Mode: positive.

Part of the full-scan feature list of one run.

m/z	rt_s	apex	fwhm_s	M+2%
550.515	1047	7.4e1	4	-
624.631	1047	7.3e1	3	-
568.562	1047	7.0e1	9	-
610.603	1047	8.3e1	11	-
664.652	1047	7.8e1	11	-
579.547	1047	6.7e1	9	-
619.588	1047	6.3e1	5	-
582.581	1048	8.2e1	22	-
633.597	1048	7.0e1	9	-
609.590	1048	7.0e1	5	-
565.538	1048	6.5e1	21	-
593.567	1048	6.4e1	14	-
607.574	1048	6.1e1	4	-
662.643	1049	8.6e1	5	-
580.568	1049	8.2e1	5	-
604.573	1049	8.1e1	3	-
590.543	1049	7.2e1	6	-
619.579	1049	7.0e1	11	-
797.505	1049	2.5e3	3	14
792.551	1049	5.8e2	3	23
813.482	1049	2.2e2	3	-
613.487	1049	1.9e2	3	-
806.563	1049	1.5e2	4	-
820.579	1049	7.8e1	4	-
815.473	1049	6.6e1	3	-
771.454	1050	3.2e2	3	-
753.395	1050	1.2e2	3	-
764.528	1050	7.9e1	5	-
634.612	1050	9.1e1	5	-
550.524	1050	6.7e1	10	-
566.558	1051	7.7e1	5	-
660.627	1051	7.5e1	6	-
676.649	1051	7.0e1	3	-
605.564	1051	6.8e1	15	-
632.599	1051	8.1e1	3	-
649.627	1051	6.9e1	12	-
548.501	1051	6.2e1	14	-
650.636	1052	9.4e1	27	-
662.655	1052	7.3e1	5	-
678.667	1052	7.0e1	7	-
538.519	1052	6.1e1	13	-
666.645	1053	7.3e1	4	-
630.575	1053	6.9e1	10	-
706.664	1053	6.1e1	5	-
552.538	1053	8.0e1	27	-
622.610	1054	9.7e1	10	-
664.645	1054	7.6e1	5	-
623.605	1054	6.1e1	5	-
171.182	1055	4.1e2	3	-
100.110	1055	2.3e2	3	-
128.144	1055	7.6e1	3	-
576.531	1055	7.5e1	12	-
635.606	1055	6.1e1	6	-
146.979	1055	2.8e2	5	-
594.576	1056	8.6e1	4	-
593.575	1056	6.3e1	4	-
632.587	1057	9.0e1	4	-
636.620	1058	9.0e1	7	-
660.616	1058	8.3e1	13	-
568.571	1058	6.6e1	7	-
680.669	1058	6.3e1	4	-
608.593	1059	1.1e2	15	-
644.594	1059	6.2e1	3	-
578.547	1060	8.6e1	14	-
580.567	1060	8.3e1	11	-
662.630	1060	7.5e1	8	-
623.617	1060	6.5e1	5	-
662.646	1061	8.2e1	12	-
623.603	1061	7.0e1	5	-
658.598	1061	6.5e1	5	-
607.576	1061	8.5e1	11	-
664.642	1061	7.5e1	4	-
590.546	1061	7.1e1	14	-
536.506	1061	6.3e1	5	-
672.629	1061	6.1e1	5	-
604.567	1062	8.3e1	14	-
564.537	1062	8.3e1	22	-
632.595	1062	7.8e1	3	-
603.543	1062	6.7e1	7	-
574.518	1062	6.2e1	15	-
634.614	1062	9.6e1	12	-
610.609	1062	8.1e1	17	-
578.557	1062	8.0e1	7	-
605.565	1062	7.8e1	9	-
647.607	1062	7.0e1	16	-
593.560	1062	6.9e1	6	-
619.585	1063	7.5e1	7	-
674.636	1063	7.3e1	10	-
652.648	1063	6.3e1	8	-
550.517	1063	6.3e1	6	-
676.651	1063	7.8e1	11	-
617.561	1063	7.2e1	6	-
678.664	1063	7.0e1	5	-
562.516	1063	7.0e1	8	-
554.559	1063	6.7e1	5	-
609.602	1063	6.6e1	6	-
618.580	1064	9.4e1	22	-
646.611	1064	9.2e1	11	-
591.549	1064	7.2e1	16	-
575.515	1064	6.6e1	4	-
616.569	1064	6.7e1	5	-
565.528	1064	6.1e1	6	-
596.593	1065	8.8e1	9	-
609.588	1065	7.6e1	6	-
576.541	1065	7.4e1	3	-
664.654	1065	6.7e1	4	-
592.570	1065	9.2e1	14	-
538.524	1065	6.8e1	4	-
602.551	1065	6.5e1	3	-
588.531	1065	6.3e1	12	-
686.638	1065	6.3e1	8	-
580.563	1066	8.4e1	3	-
338.344	1066	7.1e1	9	-
645.587	1066	7.1e1	4	-
595.578	1066	6.5e1	6	-
623.615	1066	6.2e1	3	-
594.582	1067	8.8e1	14	-
568.560	1067	8.0e1	11	-
549.507	1067	6.3e1	9	-
630.578	1067	6.3e1	3	-
550.524	1067	6.7e1	4	-
144.979	1068	4.7e2	16	-
103.956	1068	1.9e2	15	-
105.955	1068	8.9e1	5	-
593.570	1068	6.3e1	4	-
453.779	1069	7.6e2	2	-
494.802	1069	4.2e2	2	-
486.815	1069	2.5e2	3	-
488.817	1069	2.5e2	4	-
149.953	1069	3.4e2	2	-
153.952	1069	1.7e2	2	-
115.965	1069	1.6e2	2	-
445.796	1069	8.2e1	5	-
284.909	1070	9.8e1	3	-
117.959	1070	6.7e1	2	-
141.959	1070	3.5e2	6	-
243.883	1070	2.1e2	3	-
282.909	1071	1.1e2	6	-
254.911	1072	6.2e1	7	-
241.881	1072	4.8e2	7	-
213.887	1072	8.1e1	7	-
213.891	1073	8.5e1	6	-
313.812	1073	6.6e1	3	-
253.905	1073	6.5e1	4	-
172.959	1074	1.0e2	5	-
131.932	1074	8.8e1	4	-
199.977	1075	9.0e1	3	-
169.979	1075	6.4e1	6	-
275.889	1076	6.2e1	4	-
158.958	1076	5.0e2	18	-
303.882	1076	9.6e1	12	-
112.959	1076	6.1e1	17	-
171.992	1077	6.6e1	8	-
130.965	1077	2.9e2	16	-
110.017	1078	2.1e2	15	-
182.983	1078	2.0e2	15	-
128.951	1078	1.9e2	18	-
154.988	1078	1.6e2	5	-
453.781	1078	6.3e1	10	-
139.962	1079	6.9e1	6	-
147.968	1080	6.2e1	13	-
154.990	1081	1.7e2	10	-
111.979	1081	1.1e2	9	-
363.787	1082	6.2e1	5	-
111.973	1083	9.4e1	5	-
159.968	1084	7.5e1	28	-
113.959	1085	6.0e2	30	-
142.962	1085	7.1e1	9	-
114.967	1085	6.9e1	24	-
363.787	1088	6.6e1	15	-
141.954	1089	6.4e2	49	-
246.862	1091	2.0e2	20	-
139.965	1095	7.1e1	27	-
111.970	1095	6.5e1	8	-
142.962	1098	7.3e1	28	-
246.861	1100	1.1e2	8	-
118.942	1116	6.6e1	12	-
118.942	1123	7.1e1	17	-
118.945	1135	6.8e1	5	-
113.962	1161	6.7e1	5	-
